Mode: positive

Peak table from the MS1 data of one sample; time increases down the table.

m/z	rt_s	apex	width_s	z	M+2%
141.000	630	1.2e4	2	-	-
338.342	630	1.0e4	1	-	-
316.929	630	5.7e3	1	-	-
310.304	630	4.4e3	2	-	-
111.091	631	1.9e4	4	1	-
663.493	631	1.1e4	7	1	12
274.273	631	4.8e3	4	1	-
150.101	631	8.4e3	7	-	-
109.075	631	7.6e3	148	-	-
230.138	631	4.5e3	3	-	-
97.076	632	9.6e3	6	-	-
558.483	633	3.9e3	5	-	-
247.167	633	5.0e3	3	-	-
326.877	634	9.9e3	3	1	-
444.331	634	3.4e3	5	1	-
229.141	635	1.6e4	3	-	-
149.931	635	1.4e4	2	-	-
121.966	635	1.1e4	2	-	-
301.074	635	9.8e3	3	1	-
441.299	635	7.8e3	2	1	-
425.214	635	7.8e3	2	-	-
254.138	635	5.9e3	3	-	-
337.102	635	5.9e3	3	-	-
455.312	635	4.3e3	2	-	-
379.913	635	4.2e3	2	-	-
583.883	635	4.0e3	3	-	-
359.240	635	1.9e4	3	1	-
138.102	635	1.4e4	7	-	-
447.902	635	1.2e4	3	1	-
185.114	635	9.9e3	4	-	-
463.217	635	7.9e3	2	-	-
204.123	635	7.1e3	3	-	-
488.359	635	6.0e3	5	-	-
191.128	635	5.8e3	4	-	-
515.887	635	4.9e3	2	-	-
100.112	635	4.8e3	6	-	-
316.926	635	4.6e3	2	-	-
179.126	635	3.6e3	4	-	-
148.087	635	2.1e4	2	-	-
576.409	635	1.3e4	3	-	-
532.384	635	1.2e4	3	1	-
713.443	635	1.2e4	2	1	-
620.435	635	1.1e4	2	1	-
189.115	635	1.1e4	5	-	-
162.103	635	8.1e3	4	-	-
207.125	635	7.6e3	3	-	-
177.114	635	6.3e3	8	-	-
879.733	635	4.6e3	4	-	-
719.852	635	4.4e3	2	-	-
605.437	635	4.2e3	2	-	-
611.184	635	4.0e3	2	-	-
651.862	635	3.9e3	2	-	-
110.070	636	2.4e4	1	-	-
878.579	636	2.3e4	2	-	-
184.986	636	2.0e4	1	-	-
311.086	636	1.9e4	1	-	-
877.574	636	1.2e4	1	-	-
312.192	636	1.2e4	2	-	-
206.139	636	1.2e4	2	-	-
353.220	636	1.0e4	1	-	-
327.201	636	7.8e3	4	-	-
213.112	636	7.7e3	2	-	-
190.107	636	7.2e3	7	-	-
245.151	636	6.6e3	2	-	-
848.538	636	6.6e3	2	-	-
432.279	636	5.2e3	4	-	-
175.096	636	4.6e3	10	-	-
832.578	636	2.5e4	2	-	-
836.604	636	2.3e4	2	-	-
163.098	636	1.9e4	5	-	-
766.574	636	1.8e4	1	-	-
818.599	636	1.5e4	1	-	-
804.550	636	1.4e4	1	-	-
548.835	636	1.3e4	2	-	-
723.494	636	1.0e4	2	-	-
306.159	636	9.8e3	2	-	-
336.194	636	6.3e3	2	-	-
738.532	636	5.1e3	1	-	-
458.855	636	2.5e4	1	-	-
257.939	636	2.3e4	1	-	-
844.533	636	2.1e4	2	-	-
774.610	636	2.0e4	2	-	-
362.886	636	1.9e4	1	-	-
328.895	636	1.8e4	1	-	-
218.911	636	1.8e4	2	-	-
830.558	636	1.7e4	2	-	-
405.788	636	1.3e4	2	2	-
813.684	636	1.2e4	1	-	-
362.237	636	1.0e4	2	-	-
268.060	636	9.9e3	2	-	-
870.547	636	8.9e3	2	-	-
445.823	636	8.3e3	1	-	-
250.896	636	8.2e3	1	-	-
154.004	636	7.8e3	9	-	-
735.575	636	7.0e3	2	-	-
754.541	636	6.7e3	2	-	-
224.989	636	6.4e3	2	-	-
718.573	636	4.8e3	1	-	-
295.170	636	4.5e3	2	-	-
828.534	636	4.2e3	1	-	-
752.537	636	4.0e3	2	-	-
346.261	636	3.5e3	1	-	-
143.980	636	2.0e4	1	-	-
167.986	636	1.8e4	2	-	-
461.804	636	1.5e4	1	-	-
223.990	636	1.4e4	3	-	-
391.778	636	1.4e4	2	-	-
490.813	636	1.4e4	2	-	-
465.255	636	1.4e4	2	2	-
477.759	636	1.3e4	2	-	-
321.210	636	1.3e4	2	-	-
385.278	636	1.1e4	2	-	-
173.928	636	1.0e4	3	-	-
426.319	636	1.0e4	2	-	-
406.777	636	9.5e3	2	-	-
425.784	636	8.1e3	2	-	-
306.893	636	8.1e3	3	-	-
372.271	636	7.1e3	3	-	-
411.768	636	6.9e3	1	-	-
372.872	636	6.8e3	2	-	-
388.821	636	6.7e3	1	-	-
426.789	636	6.7e3	2	-	-
489.227	636	6.4e3	2	-	-
132.902	636	6.1e3	3	-	-
505.745	636	6.0e3	3	-	-
424.778	636	5.8e3	2	-	-
408.782	636	5.7e3	2	-	-
312.919	636	5.7e3	2	-	-
462.823	636	5.5e3	2	-	-
318.873	636	5.3e3	2	-	-
503.243	636	5.2e3	2	-	-
457.757	636	5.2e3	1	-	-
399.263	636	4.8e3	1	-	-
102.954	636	4.8e3	2	-	-
639.275	636	4.7e3	2	-	-
429.853	636	4.7e3	2	-	-
343.194	636	4.3e3	2	-	-
116.971	636	4.0e3	2	-	-
419.846	636	3.4e3	2	-	-
401.868	636	3.3e3	2	-	-
299.888	637	1.6e4	3	-	-
99.513	637	1.6e4	3	-	-
248.897	637	1.3e4	2	-	-
265.903	637	1.2e4	3	-	-
463.260	637	1.2e4	2	2	-
603.531	637	1.2e4	2	1	-
577.515	637	1.0e4	2	1	-
605.545	637	9.6e3	2	-	-
925.511	637	8.6e3	2	-	-
100.510	637	7.8e3	3	-	-
628.538	637	6.1e3	3	-	-
316.916	637	5.8e3	2	-	-
505.733	637	5.6e3	3	-	-
360.848	637	5.4e3	3	-	-
629.538	637	4.1e3	3	-	-
625.518	637	3.7e3	2	-	-
421.775	637	3.3e3	2	-	-
163.991	637	2.5e4	2	-	-
91.505	637	2.0e4	4	-	-
124.957	637	1.9e4	4	-	-
182.962	637	1.4e4	2	-	-
242.913	637	1.3e4	2	-	-
303.883	637	1.1e4	7	-	-
347.818	637	9.3e3	15	-	-
127.965	637	8.3e3	5	-	-
117.959	637	7.8e3	4	-	-
69.994	637	7.6e3	3	-	-
91.007	637	4.8e3	4	-	-
629.547	637	4.2e3	2	-	-
464.269	637	3.7e3	2	-	-
278.027	637	3.7e3	4	-	-
177.955	637	3.5e3	3	-	-
126.970	637	1.4e4	6	-	-
108.961	637	6.4e3	6	-	-
135.991	637	3.9e3	7	-	-
263.888	637	3.6e3	2	-	-
115.963	638	2.0e4	6	-	-
61.008	638	1.4e4	8	-	-
186.956	638	1.3e4	6	-	-
176.953	638	8.0e3	1	-	-
136.463	638	4.4e3	10	-	-
248.168	638	4.0e3	4	-	-
195.990	638	3.4e3	3	-	-
125.082	638	1.6e4	5	-	-
133.928	638	1.2e4	3	-	-
156.985	638	8.3e3	5	-	-
254.915	638	6.2e3	2	-	-
73.532	638	5.9e3	10	-	-
90.007	638	4.6e3	2	-	-
371.841	638	4.4e3	3	-	-
204.889	638	4.3e3	5	-	-
213.888	638	4.0e3	3	-	-
342.835	638	3.6e3	3	-	-
238.943	638	1.1e4	3	-	-
197.916	638	9.0e3	3	-	-
149.082	638	8.5e3	8	-	-
156.040	638	7.6e3	12	-	-
231.904	638	7.1e3	4	-	-
266.939	638	6.3e3	2	-	-
201.974	638	5.4e3	3	-	-
367.335	638	3.7e3	1	-	-
184.002	639	2.3e4	8	-	-
111.983	639	1.9e4	16	-	-
118.065	639	1.4e4	10	1	-
68.994	639	1.3e4	18	-	-
82.014	639	7.7e3	15	-	-
237.862	639	6.9e3	2	-	-
101.950	639	6.0e3	8	-	-
262.915	639	5.2e3	1	-	-
167.549	639	5.2e3	14	-	-
209.939	639	5.0e3	4	-	-
296.863	639	4.6e3	4	-	-
294.864	639	3.5e3	8	-	-
98.513	639	8.7e3	21	-	-
123.040	639	1.7e4	15	-	-
56.966	639	5.0e3	13	-	-
99.987	639	3.4e3	3	-	-
258.887	640	1.2e4	31	-	-
149.956	640	8.5e3	8	-	-
257.975	640	3.7e3	3	-	-
211.954	640	3.6e3	14	-	-
176.970	641	8.4e3	8	-	-
189.961	641	4.8e3	6	-	-
223.987	641	4.9e3	2	-	-
215.924	641	4.7e3	9	-	-
131.084	641	1.1e4	9	-	-
325.870	641	4.5e3	9	-	-
167.013	642	2.4e4	19	-	-
297.872	642	9.4e3	12	-	-
260.925	642	2.4e4	7	-	-
237.910	642	7.1e3	8	-	-
248.900	642	6.7e3	5	-	-
148.977	642	7.5e3	16	-	-
89.941	642	5.5e3	11	-	-
226.952	643	3.7e3	2	-	-
236.939	644	1.1e4	11	-	-
176.553	644	4.0e3	53	-	-
226.955	644	3.8e3	7	-	-
338.900	644	3.4e3	20	-	-
171.992	644	1.7e4	18	-	-
185.114	644	5.3e3	10	-	-
218.148	644	4.4e3	3	-	-
315.879	644	3.7e3	8	-	-
272.933	644	7.0e3	3	-	-
168.023	644	4.8e3	14	-	-
261.895	645	4.6e3	4	-	-
302.928	646	7.0e3	19	-	-
102.013	647	3.4e3	31	-	-
363.895	647	3.6e3	14	-	-
218.974	648	1.4e4	18	-	-
197.172	649	1.1e4	54	-	-
177.950	649	1.2e4	18	-	-
248.900	650	6.3e3	14	-	-
115.978	650	5.6e3	42	-	-
185.117	650	3.8e3	2	-	-
202.997	650	3.5e3	23	-	-
273.951	650	6.4e3	3	-	-
166.470	651	4.4e3	26	-	-
318.898	651	8.9e3	21	-	-
247.891	652	5.6e3	8	-	-
195.960	652	5.1e3	70	-	-
199.976	652	4.6e3	24	-	-
272.929	652	3.9e3	2	-	-
210.934	652	3.4e3	8	-	-
276.895	653	1.1e4	19	-	-
111.969	653	1.3e4	24	-	-
175.535	653	3.8e3	26	-	-
193.926	653	3.5e3	10	-	-
230.889	654	1.7e4	44	-	-
334.871	654	6.5e3	22	-	-
307.904	654	5.6e3	15	-	-
152.996	654	3.7e3	32	-	-
261.898	654	4.6e3	3	-	-
259.892	655	9.1e3	6	-	-
234.946	656	7.3e3	28	-	-
246.861	656	4.0e3	21	-	-
114.966	656	1.2e4	41	-	-
275.885	656	3.3e3	3	-	-
261.895	656	4.7e3	3	-	-
218.151	657	6.1e3	5	-	-
336.907	657	4.1e3	32	-	-
126.955	657	8.5e3	26	-	-
252.968	657	3.5e3	15	-	-
176.970	658	4.7e3	57	-	-
272.929	658	3.5e3	3	-	-
323.878	658	5.1e3	31	-	-
259.892	659	8.8e3	10	-	-
295.881	659	3.8e3	23	-	-
145.956	660	5.4e3	32	-	-
316.052	660	2.5e4	1	-	-
88.952	660	2.4e4	1	-	-
77.038	660	1.3e4	2	-	-
100.110	660	9.8e3	1	-	-
350.834	660	8.8e3	2	-	-
368.844	660	5.9e3	2	-	-
187.927	660	4.3e3	1	-	-
88.026	660	4.1e3	1	-	-
192.939	660	3.9e3	2	-	-
287.889	660	2.1e4	23	-	-
200.995	660	1.1e4	34	-	-
184.986	661	3.6e3	4	-	-
219.899	661	6.3e3	4	-	-
260.922	662	5.4e3	4	-	-
72.937	662	4.2e3	51	-	-
129.953	662	6.6e3	27	-	-
307.906	663	4.7e3	11	-	-
305.898	663	5.3e3	4	-	-
347.818	664	3.4e3	14	-	-
279.089	665	5.3e3	2	-	-
184.986	665	3.3e3	3	-	-
325.915	665	3.3e3	35	-	-
305.900	666	5.1e3	20	-	-
260.922	666	4.4e3	2	-	-
193.926	666	3.7e3	5	-	-
219.899	666	5.8e3	8	-	-
261.895	666	4.0e3	3	-	-
97.968	667	1.7e4	4	-	-
155.975	667	4.6e3	4	-	-
279.907	667	3.4e3	3	-	-
260.925	668	4.8e3	7	-	-
259.895	668	6.3e3	3	-	-
355.040	668	4.6e3	37	-	-
276.899	670	6.6e3	5	-	-
142.969	670	1.1e4	3	-	-
220.166	671	3.6e3	5	-	-
248.900	671	4.8e3	3	-	-
259.892	672	5.5e3	11	-	-
231.904	672	3.6e3	5	-	-
261.895	672	3.8e3	2	-	-
247.891	673	4.3e3	17	-	-
219.896	675	4.8e3	3	-	-
220.023	676	3.6e3	3	-	-
279.907	677	3.8e3	7	-	-
165.046	677	4.8e3	36	-	-
290.941	678	4.0e3	2	-	-
231.904	678	3.4e3	5	-	-
237.074	679	3.4e3	5	-	-
307.905	680	3.7e3	7	-	-
219.899	680	5.6e3	2	-	-
232.930	681	4.5e3	3	-	-
130.016	682	4.1e3	11	-	-
290.945	683	4.4e3	10	-	-
260.925	683	3.8e3	3	-	-
219.899	683	4.6e3	11	-	-
237.074	683	3.5e3	3	-	-
276.895	683	3.4e3	4	-	-
260.922	684	3.6e3	11	-	-
279.092	684	4.7e3	2	-	-
218.974	684	4.3e3	3	-	-
247.894	685	3.6e3	5	-	-
290.945	686	5.4e3	3	-	-
220.023	686	4.0e3	9	-	-
218.977	686	3.9e3	3	-	-
307.907	686	3.5e3	21	-	-
272.929	686	3.4e3	3	-	-
257.975	687	4.0e3	7	-	-
232.927	687	4.6e3	13	-	-
272.933	688	3.8e3	2	-	-
220.020	688	4.4e3	3	-	-
247.891	688	3.9e3	13	-	-
220.166	689	4.0e3	16	1	-
126.991	689	3.9e3	8	-	-
88.951	690	2.3e4	2	-	-
77.037	690	1.8e4	1	-	-
198.939	690	1.4e4	2	-	-
273.954	690	1.3e4	2	-	-
350.834	690	1.2e4	2	-	-
220.873	690	1.1e4	2	-	-
100.111	690	1.0e4	1	-	-
280.096	690	9.9e3	2	-	-
368.844	690	6.8e3	2	-	-
252.046	690	5.8e3	2	-	-
218.974	690	4.7e3	5	-	-
273.951	691	1.3e4	45	-	-
197.169	691	6.8e3	2	-	-
232.930	692	5.0e3	3	-	-
260.925	693	3.4e3	3	-	-
273.955	694	1.2e4	3	-	-
218.977	694	4.0e3	2	-	-
237.074	695	3.9e3	6	-	-
232.930	696	4.8e3	3	-	-
197.172	696	7.3e3	20	-	-
219.899	697	4.4e3	12	-	-
279.092	697	5.3e3	5	-	-
241.979	697	3.3e3	5	-	-
145.003	698	3.4e3	12	-	-
220.023	699	4.9e3	2	-	-
273.955	700	1.2e4	3	-	-
273.951	701	1.2e4	3	-	-
218.971	701	3.8e3	2	-	-
176.554	701	3.6e3	7	-	-
216.086	701	3.3e3	6	-	-
273.955	703	1.2e4	4	-	-
290.945	703	5.5e3	14	-	-
272.933	703	3.3e3	3	-	-
279.907	704	3.8e3	4	-	-
279.910	704	3.4e3	4	-	-
307.904	705	3.5e3	10	-	-
126.996	705	3.5e3	3	-	-
272.933	706	3.7e3	4	-	-
255.942	707	7.7e3	6	-	-
219.899	710	3.6e3	8	-	-
126.990	710	3.7e3	23	-	-
279.096	712	5.3e3	2	-	-
272.933	712	3.9e3	3	-	-
274.965	714	3.3e3	5	-	-
257.975	714	5.0e3	2	-	-
255.945	715	7.1e3	4	-	-
145.000	716	3.7e3	14	-	-
279.907	716	3.5e3	2	-	-
220.169	716	4.1e3	3	-	-
273.955	717	1.3e4	4	-	-
279.089	718	4.8e3	2	-	-
